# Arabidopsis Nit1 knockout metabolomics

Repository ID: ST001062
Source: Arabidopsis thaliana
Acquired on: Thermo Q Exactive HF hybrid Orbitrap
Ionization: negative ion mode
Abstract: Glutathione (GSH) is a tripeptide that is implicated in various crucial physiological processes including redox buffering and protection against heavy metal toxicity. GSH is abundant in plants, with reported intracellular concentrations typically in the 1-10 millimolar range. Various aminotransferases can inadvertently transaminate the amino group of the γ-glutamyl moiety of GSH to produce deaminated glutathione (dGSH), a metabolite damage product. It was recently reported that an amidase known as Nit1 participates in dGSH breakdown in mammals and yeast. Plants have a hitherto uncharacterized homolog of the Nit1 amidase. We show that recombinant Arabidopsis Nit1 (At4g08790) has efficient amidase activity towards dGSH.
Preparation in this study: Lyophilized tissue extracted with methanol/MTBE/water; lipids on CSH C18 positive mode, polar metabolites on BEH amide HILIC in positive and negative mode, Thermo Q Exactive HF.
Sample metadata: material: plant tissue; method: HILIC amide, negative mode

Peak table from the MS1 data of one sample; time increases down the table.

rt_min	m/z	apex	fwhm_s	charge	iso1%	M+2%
0.91	410.908	8.8e5	2	1	11	70
0.91	408.911	5.5e5	2	-	-	-
0.91	62.987	4.3e5	2	-	-	-
0.91	63.209	4.1e5	2	-	-	-
0.91	574.871	4.1e5	2	-	-	-
0.92	558.851	4.9e6	2	1	11	60
0.92	468.845	4.7e6	2	1	9	32
0.92	462.854	4.5e6	2	1	9	-
0.92	491.870	2.7e6	3	1	11	89
0.92	128.034	2.3e6	7	-	-	-
0.92	116.927	2.2e6	7	-	-	-
0.92	280.931	2.0e6	2	1	8	96
0.92	80.974	1.6e6	1	-	-	-
0.92	489.873	1.6e6	3	1	12	-
0.92	322.899	1.5e6	2	-	-	-
0.92	112.984	1.4e6	3	1	2	-
0.92	227.892	1.3e6	2	-	-	-
0.92	231.932	1.1e6	15	-	-	-
0.92	495.864	9.9e5	3	1	10	27
0.92	233.155	7.1e5	2	-	-	-
0.92	284.925	5.9e5	2	-	-	-
0.92	82.971	5.3e5	2	-	-	-
0.92	101.933	5.3e5	7	-	-	-
0.92	326.937	4.7e5	2	-	-	-
0.92	328.934	4.4e5	2	-	-	-
0.92	378.000	4.0e5	2	-	-	-
0.92	89.023	3.9e5	10	-	-	-
0.92	173.925	3.9e5	5	-	-	-
0.92	187.941	3.4e5	12	-	-	-
0.92	458.103	3.1e6	2	1	22	-
0.92	473.283	6.0e5	2	1	33	-
0.93	100.932	4.2e6	11	-	-	-
0.93	147.030	3.9e5	2	-	-	-
0.93	181.837	3.3e5	5	-	-	-
0.94	116.024	1.5e6	2	-	-	-
0.94	144.922	1.2e6	7	-	-	-
0.94	118.040	1.1e6	2	-	-	-
0.94	144.056	6.0e5	4	-	-	-
0.94	142.040	5.0e5	2	-	-	-
0.95	197.807	2.5e6	13	1	4	47
0.95	164.046	2.2e6	2	1	8	-
0.95	195.810	2.1e6	12	1	3	-
0.95	239.129	1.3e6	2	1	12	-
0.95	115.920	1.0e6	4	-	-	-
0.95	132.867	4.8e5	8	-	-	-
0.95	153.868	4.5e5	7	-	-	-
0.95	134.894	4.3e5	30	-	-	-
0.96	107.024	1.5e6	2	1	5	-
0.96	353.910	1.2e6	2	1	7	29
0.96	146.965	8.3e5	4	-	-	-
0.96	239.060	8.2e5	2	-	-	-
0.96	259.816	4.3e5	8	-	-	-
0.96	121.040	2.0e6	2	1	7	-
0.96	160.841	9.5e5	7	1	6	99
0.97	61.987	4.1e6	3	-	-	-
0.97	257.819	1.4e6	8	-	-	-
0.97	255.822	1.3e6	8	-	-	-
0.97	417.062	1.1e6	2	-	-	-
0.98	421.227	1.4e6	2	1	21	-
0.98	144.922	1.1e6	5	1	2	-
0.98	126.904	5.8e5	1	-	-	-
0.98	132.056	5.3e5	2	-	-	-
0.98	187.860	4.8e5	6	-	-	-
0.98	101.933	4.2e5	5	1	7	-
0.99	187.051	9.4e5	2	-	-	-
0.99	169.040	6.1e5	2	-	-	-
0.99	321.211	5.2e5	2	-	-	-
0.99	108.019	4.6e5	2	-	-	-
1.00	152.028	2.4e6	2	1	6	4
1.00	88.969	1.1e6	1	-	-	-
1.00	120.056	6.9e5	2	-	-	-
1.00	185.017	5.0e5	2	-	-	-
1.00	267.124	6.2e5	2	1	15	-
1.00	113.017	5.0e5	2	-	-	-
1.00	211.024	3.9e5	2	-	-	-
1.00	307.195	3.7e5	3	1	14	-
1.01	151.112	2.0e6	2	1	11	-
1.01	239.092	1.8e6	2	1	14	-
1.01	162.041	1.4e6	2	-	-	-
1.01	134.035	1.0e6	3	1	7	-
1.01	138.012	1.0e6	2	-	-	-
1.01	106.040	6.1e5	2	-	-	-
1.01	148.051	4.2e5	3	-	-	-
1.01	152.034	3.8e5	2	-	-	-
1.02	293.180	3.9e6	2	1	15	4
1.02	195.102	2.3e6	2	1	11	-
1.02	337.206	7.6e5	2	1	20	-
1.02	335.954	6.7e5	2	-	-	-
1.02	83.013	4.6e5	2	-	-	-
1.02	181.050	3.9e5	2	-	-	-
1.03	210.008	3.1e6	2	1	5	13
1.03	138.019	2.3e6	2	-	-	-
1.03	115.920	8.4e5	3	-	-	-
1.03	279.164	6.0e5	2	1	11	-
1.03	268.943	3.2e5	2	-	-	-
1.03	95.024	2.6e6	2	1	4	-
1.03	122.035	2.6e6	1	1	5	-
1.03	128.034	2.0e6	5	-	-	-
1.03	109.040	2.0e6	3	1	6	-
1.03	311.169	6.6e5	2	1	15	-
1.03	120.019	3.4e5	2	-	-	-
1.03	183.004	3.3e5	2	-	-	-
1.04	272.006	2.4e6	2	1	10	8
1.04	106.040	1.5e6	2	1	6	-
1.04	309.174	1.3e6	2	-	-	-
1.04	84.985	8.4e5	2	-	-	-
1.04	98.024	7.2e5	2	-	-	-
1.04	253.145	4.7e5	2	-	-	-
1.04	112.936	3.5e5	2	-	-	-
1.05	92.024	6.7e5	3	-	-	-
1.05	353.013	4.8e5	2	-	-	-
1.06	158.924	3.9e6	2	-	-	-
1.06	158.900	9.6e5	2	1	6	18
1.06	160.920	5.4e5	2	-	-	-
1.06	381.232	3.3e5	2	-	-	-
1.06	79.956	3.1e5	2	-	-	-
1.07	121.028	5.0e6	2	1	7	-
1.07	178.880	2.0e6	4	1	3	40
1.07	138.940	1.0e6	3	-	-	-
1.07	285.841	7.7e5	2	-	-	-
1.07	200.881	6.9e5	3	-	-	-
1.07	251.132	5.6e5	2	-	-	-
1.07	201.876	5.3e5	3	1	11	-
1.07	155.906	4.1e5	2	-	-	-
1.07	227.865	3.8e5	3	-	-	-
1.07	162.982	1.4e6	2	-	-	-
1.07	118.991	1.2e6	1	-	-	-
1.08	307.922	2.8e6	2	1	5	21
1.08	264.830	2.3e6	2	-	-	-
1.08	206.854	1.0e6	4	-	-	-
1.08	266.827	1.0e6	2	-	-	-
1.08	353.201	5.8e5	2	1	20	-
1.08	208.851	3.3e5	4	-	-	-
1.09	241.823	8.0e5	2	-	-	-
1.09	243.820	6.1e5	2	-	-	-
1.10	299.035	1.5e6	2	1	13	4
1.10	183.848	6.0e5	3	-	-	-
1.10	218.817	5.2e5	2	-	-	-
1.10	220.814	4.6e5	2	-	-	-
1.10	185.845	4.1e5	3	-	-	-
1.10	176.874	3.9e5	2	-	-	-
1.11	339.265	3.3e6	2	1	19	4
1.11	128.034	2.0e6	6	-	-	-
1.11	107.024	1.8e6	2	1	6	9
1.11	402.261	8.7e5	2	1	20	-
1.11	375.242	5.4e5	2	-	-	-
1.11	278.829	4.8e5	2	-	-	-
1.11	280.826	3.4e5	2	-	-	-
1.11	100.932	3.8e6	6	-	-	-
1.11	255.822	1.4e6	3	-	-	-
1.11	257.819	1.2e6	3	-	-	-
1.11	387.052	1.1e6	2	-	-	-
1.11	116.927	1.1e6	10	-	-	-
1.11	115.920	8.8e5	4	-	-	-
1.11	101.933	4.4e5	6	1	5	-
1.11	259.816	3.7e5	3	-	-	-
1.11	98.024	3.6e5	5	-	-	-
1.11	240.942	3.2e5	2	-	-	-
1.12	101.023	8.9e5	2	1	3	-
1.12	160.841	8.3e5	3	1	4	-
1.12	158.978	3.1e5	2	-	-	-
1.13	61.987	4.4e6	3	-	-	-
1.13	267.160	6.0e5	2	1	17	-
1.13	106.040	5.5e5	2	-	-	-
1.13	120.056	3.7e5	2	-	-	-
1.14	271.228	4.6e5	2	-	-	-
1.15	119.946	4.1e5	5	-	-	-
1.15	61.987	4.4e6	3	-	-	-
1.15	84.008	4.3e6	2	1	4	-
1.15	146.996	4.2e5	2	-	-	-
1.16	200.020	3.5e6	3	1	7	-
1.16	72.992	3.3e6	3	-	-	-
1.16	128.034	2.0e6	4	-	-	-
1.16	197.807	1.8e6	7	1	2	-
1.16	99.008	1.7e6	3	-	-	-
1.16	149.968	1.6e6	3	-	-	-
1.16	162.902	1.4e6	2	-	-	-
1.16	115.003	1.2e6	3	-	-	-
1.16	164.899	9.7e5	2	-	-	-
1.16	89.023	5.9e5	3	-	-	-
1.16	145.013	5.8e5	3	-	-	-
1.16	154.998	5.6e5	2	-	-	-
1.16	259.003	5.2e5	3	-	-	-
1.16	139.998	3.1e5	2	1	11	-
1.17	258.044	3.9e5	3	1	9	-
1.17	185.081	3.7e5	3	-	-	-
1.19	208.969	2.6e6	2	1	5	9
1.19	68.013	4.6e5	4	-	-	-
1.19	101.933	4.1e5	5	-	-	-
1.19	129.055	3.3e5	3	-	-	-
1.20	195.810	1.5e6	7	-	-	-
1.20	108.019	1.4e6	2	-	-	-
1.20	255.822	1.1e6	3	-	-	-
1.20	257.819	1.1e6	3	-	-	-
1.20	199.805	8.7e5	7	-	-	-
1.20	162.838	8.1e5	3	-	-	-
1.20	187.860	5.4e5	3	-	-	-
1.20	419.067	4.5e5	2	-	-	-
1.20	259.816	3.6e5	2	-	-	-
1.20	189.857	3.6e5	3	-	-	-
1.20	370.070	6.0e5	1	-	-	-
1.20	151.039	5.1e5	2	-	-	-
1.20	414.051	4.9e5	2	-	-	-
1.20	397.089	3.8e5	1	-	-	-
1.20	153.868	3.6e5	10	-	-	-
1.21	334.093	3.1e5	3	-	-	-
1.22	462.006	2.8e6	2	1	17	-
1.22	327.933	1.3e6	2	1	9	-
1.23	254.817	4.9e6	2	-	-	-
1.23	436.649	4.1e6	2	-	-	-
1.23	226.830	3.2e6	2	-	-	-
1.23	380.714	2.5e6	2	-	-	-
1.23	276.799	2.3e6	2	-	-	-
1.23	316.739	1.4e6	3	-	-	-
1.23	563.554	1.3e6	2	-	-	-
1.23	337.740	9.7e5	2	-	-	-
1.23	438.650	8.6e5	2	-	-	-
1.23	327.907	7.7e5	2	-	-	-
1.23	531.629	7.2e5	2	-	-	-
1.23	471.618	7.1e5	2	-	-	-
1.23	245.804	6.8e5	2	-	-	-
1.23	318.737	6.7e5	3	-	-	-
1.23	253.810	5.4e5	2	-	-	-
1.23	439.694	5.0e5	2	-	-	-
1.23	255.833	4.7e5	2	-	-	-
1.23	227.830	3.6e5	2	-	-	-
1.23	91.002	2.0e6	19	-	-	-
1.23	198.004	1.5e6	2	-	-	-
1.23	344.713	1.4e6	2	-	-	-
1.23	346.710	4.8e5	2	-	-	-
1.23	379.682	4.1e5	3	-	-	-
1.23	119.906	3.2e5	3	-	-	-
1.24	144.922	1.1e6	11	-	-	-
1.24	196.976	8.9e5	2	-	-	-
1.24	115.920	8.6e5	7	-	-	-
1.24	252.778	7.5e5	2	-	-	-
1.24	213.963	7.2e5	2	-	-	-
1.24	139.003	4.9e5	2	-	-	-
1.24	187.024	4.7e5	4	-	-	-
1.24	187.051	3.2e5	3	-	-	-
1.24	173.925	3.1e5	4	-	-	-
1.25	101.023	2.7e6	3	1	5	-
1.25	293.070	1.0e6	2	-	-	-
1.25	167.038	9.2e5	2	-	-	-
1.25	257.819	6.2e5	2	-	-	-
1.25	255.822	6.0e5	2	-	-	-
1.25	240.996	5.5e5	2	-	-	-
1.25	171.065	4.5e5	2	-	-	-
1.25	229.144	3.8e5	1	-	-	-
1.25	289.744	3.5e5	4	-	-	-
1.25	287.747	3.4e5	3	-	-	-
1.26	297.153	4.1e6	3	1	17	-
1.26	314.013	3.8e5	2	-	-	-
1.26	251.096	3.1e5	2	-	-	-
1.26	226.978	4.8e6	2	-	-	-
1.26	248.960	1.7e6	2	-	-	-
1.26	329.013	8.2e5	2	-	-	-
1.26	241.995	7.5e5	2	-	-	-
1.26	114.989	7.4e5	2	-	-	-
1.26	127.039	5.8e5	2	-	-	-
1.26	177.040	3.1e5	2	-	-	-
1.27	495.076	3.1e6	2	1	22	-
1.27	215.019	1.6e6	2	1	8	-
1.27	185.035	1.2e6	2	1	10	-
1.27	291.091	9.5e5	2	-	-	-
1.27	261.025	6.9e5	2	-	-	-
1.27	115.039	5.2e5	2	-	-	-
1.27	68.013	4.1e5	3	-	-	-
1.28	508.995	4.1e5	2	-	-	-
1.28	819.528	3.5e5	3	1	51	-
1.29	242.176	4.9e6	2	1	14	-
1.29	381.083	4.5e6	2	1	21	-
1.29	126.904	3.8e6	3	-	-	-
1.29	151.039	3.6e6	2	1	9	-
1.29	236.005	3.4e6	2	1	6	-
1.29	417.060	2.8e6	2	1	20	27
1.29	133.991	2.6e6	2	-	-	-
1.29	210.983	2.5e6	2	1	5	-
1.29	221.045	2.3e6	2	1	14	-
1.29	173.008	1.8e6	2	1	6	-
1.29	139.039	1.7e6	2	1	7	-
1.29	99.008	1.6e6	2	-	-	-
1.29	395.062	1.3e6	1	-	-	-
1.29	444.079	1.2e6	2	1	16	-
1.29	300.922	1.1e6	2	-	-	-
1.29	111.008	1.1e6	2	-	-	-
1.29	199.804	8.3e5	6	-	-	-
1.29	215.129	8.0e5	2	-	-	-
1.29	85.028	7.8e5	1	-	-	-
1.29	427.088	6.4e5	2	-	-	-
1.29	169.050	5.6e5	2	-	-	-
1.29	169.013	5.1e5	2	-	-	-
1.29	71.013	4.6e5	2	-	-	-
1.29	321.062	4.0e5	2	-	-	-
1.29	165.022	3.9e5	2	-	-	-
1.29	193.050	3.7e5	2	-	-	-
1.29	125.060	3.2e5	2	-	-	-
1.29	198.040	3.1e5	2	-	-	-
1.29	100.932	3.0e6	6	-	-	-
1.29	791.497	1.8e6	2	1	45	16
1.29	177.999	9.3e5	2	-	-	-
1.30	229.035	8.0e5	2	-	-	-
1.30	111.008	5.0e5	1	-	-	-
1.30	265.012	4.1e5	2	-	-	-
1.30	138.019	4.1e5	2	-	-	-
1.31	157.050	1.6e6	2	1	8	-
1.31	236.096	1.3e6	2	-	-	-
1.31	282.066	1.2e6	2	1	12	13
1.31	179.038	6.0e5	2	-	-	-
1.31	180.015	5.7e5	2	-	-	-
1.31	162.838	5.7e5	7	-	-	-
1.31	160.841	5.4e5	5	-	-	-
1.31	187.860	3.2e5	5	-	-	-
1.32	197.807	1.7e6	6	-	-	-
1.32	277.075	1.5e6	2	1	13	-
1.32	93.033	1.3e6	2	-	-	-
1.32	209.989	1.2e6	2	-	-	-
1.32	252.900	9.0e5	2	-	-	-
1.32	224.953	5.2e5	2	-	-	-
1.32	255.822	4.7e5	3	-	-	-
1.32	113.060	3.4e5	2	-	-	-
1.32	131.070	3.3e5	3	-	-	-
1.32	181.014	3.1e5	4	-	-	-
1.32	128.982	2.3e6	2	1	5	-
1.32	195.810	1.4e6	6	1	3	-
1.32	228.160	1.3e6	2	-	-	-
1.32	201.113	1.0e6	2	-	-	-
1.32	152.034	6.0e5	2	-	-	-
1.32	519.115	5.8e5	2	-	-	-
1.32	80.946	3.6e5	2	-	-	-
1.33	126.952	2.3e6	1	-	-	-
1.33	225.113	2.0e6	2	1	12	-
1.33	321.062	6.4e5	2	1	15	-
1.33	508.996	5.6e5	2	-	-	-
1.34	165.018	4.4e6	2	1	9	-
1.34	444.079	4.0e6	2	1	20	4
1.34	495.076	3.0e6	2	1	21	-
1.34	281.067	7.7e5	2	-	-	-
1.34	193.014	5.4e5	2	-	-	-
1.34	363.072	4.2e5	2	-	-	-
1.34	132.867	4.1e5	6	-	-	-
1.34	433.151	3.4e5	1	-	-	-
1.35	397.089	3.3e6	2	1	16	-
1.35	128.034	1.9e6	10	-	-	-
1.35	236.971	8.9e5	1	-	-	-
1.35	243.054	8.4e5	2	-	-	-
1.35	242.046	5.8e5	2	-	-	-
1.35	215.058	4.8e5	1	-	-	-
1.35	199.097	4.4e5	2	-	-	-
1.35	234.077	4.3e5	2	-	-	-
1.35	216.066	3.9e5	1	-	-	-
1.36	178.017	5.0e6	1	-	-	-
1.36	320.902	4.6e6	2	-	-	-
1.36	285.019	4.5e6	1	-	-	-
1.36	138.055	3.1e6	2	-	-	-
1.36	159.065	1.5e6	1	-	-	-
1.36	173.081	1.3e6	2	-	-	-
1.36	190.054	1.2e6	2	-	-	-
1.36	322.899	8.8e5	2	-	-	-
1.36	182.045	8.6e5	2	1	10	-
1.36	265.999	7.6e5	1	-	-	-
1.36	305.107	7.2e5	2	-	-	-
1.36	139.006	6.4e5	1	-	-	-
1.36	241.108	4.4e5	2	-	-	-
1.36	155.034	3.6e5	2	-	-	-
1.36	84.950	4.9e6	1	-	-	-
1.36	177.040	3.7e6	2	-	-	-
1.36	279.091	3.2e6	2	-	-	-
1.36	433.057	1.9e6	1	-	-	-
1.36	517.936	1.7e6	2	-	-	-
1.36	72.992	1.5e6	2	-	-	-
1.36	240.019	1.4e6	1	-	-	-
1.36	129.018	1.2e6	2	-	-	-
1.36	419.042	7.4e5	2	-	-	-
1.36	281.107	7.0e5	2	-	-	-
1.36	154.998	5.5e5	2	-	-	-
1.36	125.023	4.5e5	2	-	-	-
1.36	96.959	3.9e5	2	-	-	-
1.36	166.050	3.6e5	3	-	-	-
1.37	61.987	5.0e6	3	-	-	-
1.37	200.020	4.4e6	2	1	8	-
1.37	350.088	3.7e6	1	1	17	-
1.37	244.061	2.4e6	1	-	-	-
1.37	115.003	2.3e6	2	1	5	-
1.37	207.012	2.2e6	2	-	-	-
1.37	210.008	2.1e6	2	1	6	13
1.37	99.008	2.0e6	1	-	-	-
1.37	185.027	1.8e6	2	-	-	-
1.37	304.083	1.7e6	2	1	20	-
1.37	314.013	1.4e6	2	1	9	-
1.37	187.024	9.6e5	2	-	-	-
1.37	199.007	9.5e5	2	-	-	-
1.37	145.013	8.9e5	2	-	-	-
1.37	111.008	7.5e5	2	-	-	-
1.37	153.066	6.0e5	2	-	-	-
1.37	217.062	5.8e5	2	-	-	-
1.37	142.998	5.8e5	2	-	-	-
1.37	112.987	5.4e5	2	-	-	-
1.37	116.049	5.2e5	2	-	-	-
1.37	253.047	4.8e5	2	-	-	-
